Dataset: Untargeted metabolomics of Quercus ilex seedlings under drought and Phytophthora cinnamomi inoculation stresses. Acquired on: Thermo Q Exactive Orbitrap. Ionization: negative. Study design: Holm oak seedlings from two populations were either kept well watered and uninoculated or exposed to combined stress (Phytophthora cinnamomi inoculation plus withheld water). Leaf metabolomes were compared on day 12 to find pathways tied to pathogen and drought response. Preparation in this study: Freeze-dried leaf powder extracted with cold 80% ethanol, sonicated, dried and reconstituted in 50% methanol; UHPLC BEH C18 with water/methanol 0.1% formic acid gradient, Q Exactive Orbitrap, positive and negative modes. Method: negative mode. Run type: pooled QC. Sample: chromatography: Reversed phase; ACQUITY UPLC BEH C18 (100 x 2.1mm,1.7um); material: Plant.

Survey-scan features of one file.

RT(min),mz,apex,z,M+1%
6.52,531.2428,5.6e5,-,-
6.52,407.1083,4.7e5,-,-
6.53,415.1968,2.7e6,1,25
6.53,483.1848,2.5e6,1,21
6.53,469.1922,1.8e6,1,25
6.53,537.1791,9.1e5,-,-
6.53,511.2173,7.1e5,-,-
6.53,549.2545,6.2e5,-,-
6.53,498.2430,5.9e5,-,-
6.53,713.2628,5.3e5,-,-
6.54,543.2070,1.8e6,1,27
6.54,512.2028,1.3e6,-,-
6.54,385.1861,1.2e6,-,-
6.54,585.2336,1.1e6,-,-
6.54,407.1708,8.6e5,-,-
6.54,453.1747,7.2e5,-,-
6.54,505.0986,5.6e5,-,-
6.56,551.2700,3.6e6,1,26
6.56,489.2676,3.3e6,1,29
6.56,387.1443,2.5e6,1,20
6.56,501.1376,1.7e6,1,22
6.56,435.2229,1.7e6,-,-
6.56,619.2580,1.5e6,1,30
6.56,565.2492,1.5e6,1,31
6.56,601.2494,1.4e6,1,33
6.56,485.1660,1.4e6,-,-
6.56,503.2111,1.3e6,-,-
6.56,243.1233,1.1e6,-,-
6.56,315.1445,9.1e5,-,-
6.56,487.1815,8.7e5,-,-
6.56,433.1498,6.7e5,-,-
6.56,411.2512,6.6e5,-,-
6.56,639.2270,5.7e5,-,-
6.56,539.2124,5.5e5,-,-
6.56,601.1740,5.2e5,-,-
6.56,319.0767,4.3e5,-,-
6.57,449.2023,2.3e6,1,22
6.57,511.2388,1.9e6,1,22
6.57,685.2491,1.5e6,-,-
6.57,557.2229,1.4e6,1,26
